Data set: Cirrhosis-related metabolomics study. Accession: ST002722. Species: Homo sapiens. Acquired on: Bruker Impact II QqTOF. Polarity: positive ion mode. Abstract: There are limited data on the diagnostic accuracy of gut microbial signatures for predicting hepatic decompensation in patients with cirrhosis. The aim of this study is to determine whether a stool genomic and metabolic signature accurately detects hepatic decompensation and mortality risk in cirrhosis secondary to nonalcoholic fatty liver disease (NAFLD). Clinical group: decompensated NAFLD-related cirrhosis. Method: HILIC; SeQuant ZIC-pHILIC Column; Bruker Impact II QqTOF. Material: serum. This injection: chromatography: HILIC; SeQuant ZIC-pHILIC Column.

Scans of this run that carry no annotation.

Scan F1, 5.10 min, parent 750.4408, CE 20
peak_mz	89.063	103.078	133.090	147.107	191.132	299.145	300.147	301.124	302.127	750.441
Relative intensity	96	42	50	42	24	120	34	999	172	99

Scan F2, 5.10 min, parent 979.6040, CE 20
peak_mz	414.307	432.317	433.321	450.328	451.334	881.645	899.647	900.642	901.646	979.610
Relative intensity	325	806	284	999	301	80	469	254	80	351

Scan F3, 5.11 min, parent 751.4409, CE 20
peak_mz	89.063	103.079	133.089	147.105	191.132	299.144	301.124	302.127	303.131	751.441
Relative intensity	80	45	53	27	22	65	999	165	32	60

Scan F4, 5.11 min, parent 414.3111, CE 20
peak_mz	76.042	119.088	414.307
Relative intensity	345	351	999

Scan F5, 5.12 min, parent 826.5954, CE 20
peak_mz	87.083	89.063	103.078	133.090	147.107	177.118	191.133	301.124
Relative intensity	323	999	619	920	364	356	375	545

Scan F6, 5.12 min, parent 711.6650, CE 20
peak_mz	87.047	89.063	101.100	103.079	133.090	147.107	191.131	205.148
Relative intensity	194	999	232	420	538	319	257	213

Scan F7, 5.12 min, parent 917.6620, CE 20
peak_mz	89.063	414.311	432.315	450.328	451.328	467.356	468.359	899.640	900.652	901.647
Relative intensity	124	113	344	999	316	507	144	426	267	98

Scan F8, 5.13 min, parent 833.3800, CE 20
peak_mz	87.083	89.063	103.079	133.091	147.105	191.131	301.123
Relative intensity	258	999	308	745	470	235	353

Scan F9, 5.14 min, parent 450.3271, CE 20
peak_mz	76.042	158.086	201.169	321.264	339.275	414.307	415.311	416.313	432.318	433.320
Relative intensity	79	73	52	52	136	999	272	56	391	86

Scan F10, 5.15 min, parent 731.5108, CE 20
peak_mz	87.046	87.083	89.063	101.099	103.079	133.091	147.104	153.070	191.132	284.121
Relative intensity	174	188	999	185	405	476	307	163	280	244

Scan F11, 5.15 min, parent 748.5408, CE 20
peak_mz	89.063	103.079	133.089	147.105	177.116	299.145	300.149	301.124	302.128
Relative intensity	68	47	62	33	22	165	36	999	160

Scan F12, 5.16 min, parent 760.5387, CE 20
peak_mz	89.063	103.079	133.090	147.104	177.116	191.133	299.147	315.140	475.178	758.578
Relative intensity	871	479	553	363	271	248	226	999	445	234

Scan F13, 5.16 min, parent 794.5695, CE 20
peak_mz	87.048	89.063	101.101	103.078	131.112	133.090	147.106	161.121	177.117	191.132
Relative intensity	215	999	259	603	228	798	500	254	223	362

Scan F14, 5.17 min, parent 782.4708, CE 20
peak_mz	89.063	101.099	103.079	133.090	147.106	177.116	191.133	301.127	333.150	334.175
Relative intensity	501	125	303	358	137	139	107	94	999	493

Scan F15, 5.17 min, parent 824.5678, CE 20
peak_mz	89.063	103.079	129.095	133.090	147.105	373.146
Relative intensity	999	507	292	917	374	366

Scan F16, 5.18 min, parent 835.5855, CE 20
peak_mz	87.084	89.062	101.100	103.078	133.090	145.126	147.105	177.117	191.133
Relative intensity	237	999	218	664	552	235	388	289	446

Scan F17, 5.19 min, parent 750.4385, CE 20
peak_mz	89.063	103.079	133.090	147.105	299.145	300.148	301.124	302.127	303.132	750.439
Relative intensity	56	25	39	21	125	31	999	176	21	133

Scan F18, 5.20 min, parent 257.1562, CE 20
peak_mz	83.063	83.088	84.047	101.075	111.084	129.071	130.054	147.081	257.154
Relative intensity	78	274	382	109	185	239	999	268	123

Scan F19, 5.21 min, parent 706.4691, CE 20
peak_mz	89.063	103.078	133.090	147.106	177.117	191.133	257.155	258.158	259.168
Relative intensity	291	133	192	95	86	76	999	135	78

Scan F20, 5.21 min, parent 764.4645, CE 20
peak_mz	89.063	103.078	133.090	147.106	177.117	191.131	301.125	313.162	315.140	316.144
Relative intensity	454	263	392	167	99	142	142	172	999	331

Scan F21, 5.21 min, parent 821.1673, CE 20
peak_mz	87.084	89.063	101.101	103.079	133.089	147.106	177.117	191.132	373.148
Relative intensity	262	999	235	482	626	350	279	321	206

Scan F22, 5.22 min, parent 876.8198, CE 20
peak_mz	89.063	101.099	103.081	133.091	147.106	432.316	450.328
Relative intensity	999	454	394	980	440	506	531

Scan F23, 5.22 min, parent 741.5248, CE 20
peak_mz	73.031	87.046	89.063	103.078	133.090	147.106	159.142	177.116	191.133	205.149
Relative intensity	189	214	999	639	753	408	173	326	323	198

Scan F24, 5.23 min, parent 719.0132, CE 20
peak_mz	73.031	87.048	87.083	89.062	103.079	133.090	147.106	177.115	191.132	271.170
Relative intensity	156	176	144	999	466	481	387	155	203	452

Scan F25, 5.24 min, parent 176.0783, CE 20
peak_mz	87.029
Relative intensity	999

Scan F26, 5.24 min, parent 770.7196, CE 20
peak_mz	87.046	87.083	89.063	103.079	133.090	147.106	177.116	205.149	301.123	319.136
Relative intensity	253	270	942	595	999	458	394	246	435	434

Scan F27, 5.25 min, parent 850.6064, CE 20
peak_mz	87.084	89.062	101.099	103.078	129.095	133.090	147.106	177.118	191.135	205.146
Relative intensity	314	999	296	687	316	846	441	412	393	379

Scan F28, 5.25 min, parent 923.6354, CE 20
peak_mz	89.063	103.078	133.090	450.327	471.181	475.181	478.202
Relative intensity	391	374	374	355	459	528	999

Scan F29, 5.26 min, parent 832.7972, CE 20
peak_mz	87.047	87.083	89.063	103.078	133.091	147.106	177.118	191.133
Relative intensity	301	355	999	655	847	468	289	287

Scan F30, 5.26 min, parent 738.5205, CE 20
peak_mz	73.032	89.063	101.063	101.100	103.078	133.090	145.126	147.105	177.117	191.135
Relative intensity	139	999	171	253	633	615	175	414	342	191

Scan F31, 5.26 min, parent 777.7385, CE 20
peak_mz	87.084	89.063	101.100	103.079	133.090	147.105	177.118	191.132	333.152	775.314
Relative intensity	258	999	235	499	732	424	259	318	492	266

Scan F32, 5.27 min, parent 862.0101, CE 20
peak_mz	89.063	103.078	133.091	147.106	177.115	191.134	412.290	450.330
Relative intensity	999	489	994	506	314	351	290	456

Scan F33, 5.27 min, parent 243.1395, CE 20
peak_mz	69.072	84.048	129.070	130.054	147.081
Relative intensity	241	466	180	999	280

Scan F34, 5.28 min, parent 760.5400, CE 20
peak_mz	89.062	103.079	133.090	147.105	177.118	191.132	313.160	315.140	475.178	758.571
Relative intensity	688	379	422	326	219	198	274	999	488	219

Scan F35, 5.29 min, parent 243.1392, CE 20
peak_mz	69.073	84.047	101.074	130.054	147.081
Relative intensity	213	519	125	999	166

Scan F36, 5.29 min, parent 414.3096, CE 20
peak_mz	339.273	414.308
Relative intensity	293	999

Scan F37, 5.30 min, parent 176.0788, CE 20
peak_mz	87.029
Relative intensity	999

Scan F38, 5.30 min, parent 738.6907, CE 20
peak_mz	87.046	87.084	89.063	103.079	117.094	133.090	145.127	147.106	177.117	191.133
Relative intensity	173	149	999	364	145	607	151	311	266	167

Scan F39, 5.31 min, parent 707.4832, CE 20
peak_mz	73.032	87.083	89.063	103.079	133.090	147.106	177.118	205.149	257.155	258.159
Relative intensity	70	48	303	111	173	105	65	51	999	127

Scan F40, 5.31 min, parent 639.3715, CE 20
peak_mz	89.063	133.090	190.055	191.058	191.134	301.125	414.307	450.329	639.369
Relative intensity	109	70	999	147	61	56	56	61	98

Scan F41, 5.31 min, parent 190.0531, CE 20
peak_mz	95.088	137.099	162.059
Relative intensity	999	463	700

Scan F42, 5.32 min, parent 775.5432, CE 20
peak_mz	87.046	87.084	89.063	101.100	103.079	133.090	147.106	177.117	191.132	773.311
Relative intensity	207	225	963	283	538	812	375	198	314	999

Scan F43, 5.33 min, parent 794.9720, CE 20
peak_mz	87.083	89.063	101.099	103.079	115.116	117.095	129.094	133.089	147.105	191.132
Relative intensity	288	999	204	553	195	228	264	941	500	378

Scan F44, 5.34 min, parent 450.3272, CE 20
peak_mz	76.042	158.085	201.168	321.262	339.274	414.306	415.310	432.317	433.320	450.328
Relative intensity	87	98	69	63	158	999	336	456	124	68

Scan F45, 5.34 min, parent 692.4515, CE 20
peak_mz	89.063	103.078	130.053	133.090	147.106	177.116	191.132	243.139	244.142	245.155
Relative intensity	204	112	96	135	62	49	45	999	112	284

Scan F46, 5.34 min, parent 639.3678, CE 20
peak_mz	89.063	190.054	191.057	191.133	301.126	414.303	639.372
Relative intensity	72	999	96	60	54	49	111

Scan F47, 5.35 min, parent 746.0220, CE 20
peak_mz	87.047	89.063	103.078	133.089	147.105	177.116	191.132	299.144	300.147	301.124
Relative intensity	34	107	86	131	69	46	46	612	95	999

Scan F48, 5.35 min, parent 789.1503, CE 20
peak_mz	87.046	87.083	89.063	101.064	103.078	133.090	147.106	177.117	191.132	205.148
Relative intensity	205	248	999	169	459	613	644	347	319	190

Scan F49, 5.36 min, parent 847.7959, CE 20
peak_mz	89.063	103.078	129.095	131.111	133.090	147.105	177.116	191.134	205.147
Relative intensity	999	643	219	236	796	629	260	315	215

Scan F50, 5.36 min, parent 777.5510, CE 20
peak_mz	89.063	101.064	103.079	117.094	133.090	147.106	177.117	191.133	333.151	775.325
Relative intensity	999	210	386	222	620	385	241	258	260	259

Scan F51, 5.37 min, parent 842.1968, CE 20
peak_mz	87.083	89.063	101.063	103.078	117.095	133.090	147.106	177.118
Relative intensity	232	999	183	545	186	812	361	372

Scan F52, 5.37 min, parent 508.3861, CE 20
peak_mz	414.306	508.383
Relative intensity	499	999

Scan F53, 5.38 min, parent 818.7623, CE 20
peak_mz	87.084	89.063	101.063	103.079	117.094	129.094	133.090	147.105	177.117	191.133
Relative intensity	289	999	173	589	165	178	863	388	187	369

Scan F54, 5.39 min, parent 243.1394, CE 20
peak_mz	69.072	83.064	84.047	97.068	101.074	114.095	129.070	130.054	131.058	147.081
Relative intensity	142	54	318	63	79	115	148	999	62	237

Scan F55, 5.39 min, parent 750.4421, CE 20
peak_mz	89.063	133.090	147.105	255.118	299.144	300.148	301.124	302.128	303.130	750.439
Relative intensity	51	42	24	22	239	56	999	192	23	140

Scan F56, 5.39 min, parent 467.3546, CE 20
peak_mz	76.042	158.086	339.275	414.307	415.311	416.315	432.318	433.321	450.329	451.332
Relative intensity	52	51	108	999	324	48	518	147	266	81

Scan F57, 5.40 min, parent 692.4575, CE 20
peak_mz	89.062	103.079	129.070	130.054	133.090	147.105	226.113	243.139	244.142	245.155
Relative intensity	84	33	47	88	55	35	35	999	122	213

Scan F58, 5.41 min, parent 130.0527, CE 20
peak_mz	84.047	86.100
Relative intensity	999	462

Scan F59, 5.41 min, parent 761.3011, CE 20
peak_mz	89.063	103.079	133.090	184.078	315.139	316.145	475.179	758.582	759.290	761.308
Relative intensity	494	240	434	220	999	192	694	194	328	348

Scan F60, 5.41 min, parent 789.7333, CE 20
peak_mz	87.048	87.083	89.063	101.099	103.079	115.115	133.090	147.105	177.117	191.132
Relative intensity	216	290	993	325	544	232	999	582	334	196

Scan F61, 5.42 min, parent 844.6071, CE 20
peak_mz	87.047	87.084	89.063	101.062	103.079	117.096	133.090	147.106	177.116	191.133
Relative intensity	195	273	999	235	421	220	638	435	237	222

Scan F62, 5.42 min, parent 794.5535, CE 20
peak_mz	87.083	89.063	103.079	117.094	133.090	145.126	147.105	161.123	177.116	191.133
Relative intensity	236	999	530	213	840	231	385	199	229	205

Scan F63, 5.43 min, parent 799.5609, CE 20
peak_mz	87.084	89.062	103.079	129.095	133.090	147.106	177.117	191.134	351.161	352.165
Relative intensity	220	904	531	224	729	347	193	219	999	183

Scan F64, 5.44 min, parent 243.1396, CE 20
peak_mz	69.073	83.063	84.047	97.068	101.074	114.095	129.070	130.054	131.057	147.081
Relative intensity	173	53	322	47	89	103	141	999	52	211

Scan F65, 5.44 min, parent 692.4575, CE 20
peak_mz	89.063	103.079	129.069	130.054	133.089	226.112	243.139	244.143	245.154	692.458
Relative intensity	67	29	30	98	37	38	999	136	138	22

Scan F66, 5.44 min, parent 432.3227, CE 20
peak_mz	76.041	119.089	158.087	161.137	215.183	321.265	339.273	340.277	414.306	415.310
Relative intensity	179	122	113	67	60	96	165	70	999	338

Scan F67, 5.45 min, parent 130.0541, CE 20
peak_mz	84.047	86.100
Relative intensity	999	499

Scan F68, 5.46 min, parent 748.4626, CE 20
peak_mz	89.063	103.079	133.090	147.106	177.116	255.116	299.144	300.148	301.124	302.128
Relative intensity	71	31	53	28	23	23	318	68	999	170

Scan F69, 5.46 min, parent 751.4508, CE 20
peak_mz	89.063	103.079	133.090	255.118	299.144	300.148	301.124	302.127	303.131	751.443
Relative intensity	54	34	55	21	131	68	999	189	30	62

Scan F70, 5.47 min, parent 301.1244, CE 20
peak_mz	227.123	255.118	283.112	299.146	301.125
Relative intensity	214	581	157	999	295

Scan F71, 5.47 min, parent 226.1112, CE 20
peak_mz	87.047	103.041	163.101
Relative intensity	999	632	932

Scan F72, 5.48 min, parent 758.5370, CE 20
peak_mz	89.063	103.079	133.089	147.106	184.078	191.132	295.114	299.146	475.178	476.181
Relative intensity	328	176	229	164	319	119	109	124	999	212

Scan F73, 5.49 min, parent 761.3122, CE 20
peak_mz	89.063	133.090	184.078	315.140	475.178	476.181	758.578	759.298	759.582	761.310
Relative intensity	288	305	270	601	999	255	329	539	246	792

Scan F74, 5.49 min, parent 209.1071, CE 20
peak_mz	103.043
Relative intensity	999

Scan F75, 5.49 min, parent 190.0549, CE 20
peak_mz	144.050	162.058	190.054
Relative intensity	381	999	322

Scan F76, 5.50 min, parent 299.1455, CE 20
peak_mz	255.119	256.123	257.132	271.148	283.113	299.145
Relative intensity	304	95	92	167	121	999

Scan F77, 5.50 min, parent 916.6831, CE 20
peak_mz	432.317	450.328	451.331	466.203	467.355	468.358	899.646	900.649	901.653	916.672
Relative intensity	320	999	345	123	395	124	636	357	129	112

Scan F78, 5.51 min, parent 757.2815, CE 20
peak_mz	89.063	103.078	133.090	147.106	184.078	191.133	299.146	475.176	476.184	757.278
Relative intensity	390	194	350	178	337	119	144	999	118	364

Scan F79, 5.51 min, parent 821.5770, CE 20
peak_mz	87.083	89.063	103.079	117.095	129.095	133.090	147.106	159.142	177.116	191.132
Relative intensity	221	999	562	193	216	705	466	252	288	217

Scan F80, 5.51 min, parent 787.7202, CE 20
peak_mz	87.047	87.084	89.063	101.063	103.079	133.090	147.106	177.116	184.078	191.132
Relative intensity	234	258	999	186	532	819	554	267	382	251

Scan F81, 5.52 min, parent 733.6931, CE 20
peak_mz	87.047	87.083	89.063	103.079	133.090	147.106	177.116	191.132	284.121	285.129
Relative intensity	221	155	811	386	696	264	192	222	852	999

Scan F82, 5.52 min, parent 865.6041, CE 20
peak_mz	87.083	89.063	101.063	101.099	103.079	117.095	131.109	133.090	147.107	177.116
Relative intensity	280	999	321	289	546	306	257	878	366	363

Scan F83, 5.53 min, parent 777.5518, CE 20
peak_mz	89.063	103.079	133.089	147.106	177.117	191.132	313.160	314.164	475.178	775.322
Relative intensity	751	463	696	354	311	233	999	244	193	987

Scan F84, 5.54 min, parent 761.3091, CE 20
peak_mz	89.063	133.090	184.078	315.140	475.178	476.183	758.580	759.298	759.579	761.311
Relative intensity	194	194	292	389	999	279	281	465	189	827

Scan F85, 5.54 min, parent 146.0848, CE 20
peak_mz	69.036	86.063	87.047	87.066	104.074
Relative intensity	32	999	83	58	22

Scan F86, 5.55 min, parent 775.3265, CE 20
peak_mz	89.063	103.079	133.090	147.106	177.118	313.160	314.164	475.180	773.314	775.325
Relative intensity	369	181	333	169	101	775	154	143	805	999

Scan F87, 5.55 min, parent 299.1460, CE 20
peak_mz	212.135	225.106	227.122	239.122	240.131	255.118	271.150	283.113	284.115	299.145
Relative intensity	75	63	56	63	78	315	143	80	61	999

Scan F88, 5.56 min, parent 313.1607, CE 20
peak_mz	239.125	255.118	313.160
Relative intensity	130	371	999

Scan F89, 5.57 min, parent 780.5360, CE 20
peak_mz	89.062	103.079	133.090	147.106	177.116	184.078	191.132	333.150	496.347	497.350
Relative intensity	999	361	800	415	268	458	297	340	936	303

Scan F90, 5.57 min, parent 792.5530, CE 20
peak_mz	87.084	89.063	103.079	133.090	147.106	177.116	191.132	343.136	345.151	496.350
Relative intensity	255	999	602	741	577	314	271	278	319	290

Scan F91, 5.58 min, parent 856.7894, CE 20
peak_mz	87.047	87.084	89.062	101.063	103.079	131.111	133.090	147.107	159.142	191.133
Relative intensity	236	363	999	228	651	254	878	382	291	284

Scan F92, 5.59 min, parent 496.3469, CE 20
peak_mz	86.099	104.110	105.114	184.078	185.081	478.337	494.331	496.347
Relative intensity	27	527	29	922	51	54	46	999

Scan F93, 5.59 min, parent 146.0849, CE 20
peak_mz	69.036	84.084	86.063	87.047	87.066	104.074
Relative intensity	43	32	999	74	41	25

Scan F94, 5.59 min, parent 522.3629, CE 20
peak_mz	86.099	104.110	105.114	184.078	185.081	502.338	504.353	520.347	522.363
Relative intensity	36	676	37	999	56	21	25	490	556

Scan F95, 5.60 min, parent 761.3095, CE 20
peak_mz	89.063	133.090	184.078	299.146	475.179	476.183	758.580	759.297	759.583	761.311
Relative intensity	131	110	197	240	999	274	192	776	153	497

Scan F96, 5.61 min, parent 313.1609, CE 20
peak_mz	91.058	239.123	241.139	254.143	255.118	271.150	285.166	313.161
Relative intensity	59	77	76	56	95	77	85	999

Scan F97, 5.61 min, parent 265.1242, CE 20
peak_mz	83.063	84.047	91.057	101.073	129.069	130.054	131.057	136.080	147.081	249.091
Relative intensity	47	372	326	83	115	999	63	114	161	34

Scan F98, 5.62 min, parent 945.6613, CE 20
peak_mz	448.312	466.323	467.326	483.350	484.354	496.347	497.352	931.637	932.639	933.643
Relative intensity	74	999	242	419	96	376	96	815	438	89

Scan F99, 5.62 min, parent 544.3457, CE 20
peak_mz	86.100	104.111	105.114	184.078	185.082	414.305	432.315	526.338	542.333	544.347
Relative intensity	34	558	32	615	34	62	31	38	35	999

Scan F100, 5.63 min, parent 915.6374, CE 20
peak_mz	412.293	430.302	432.318	448.313	449.316	450.328	466.324	467.327	468.328	915.641
Relative intensity	78	228	59	225	70	66	999	295	64	331
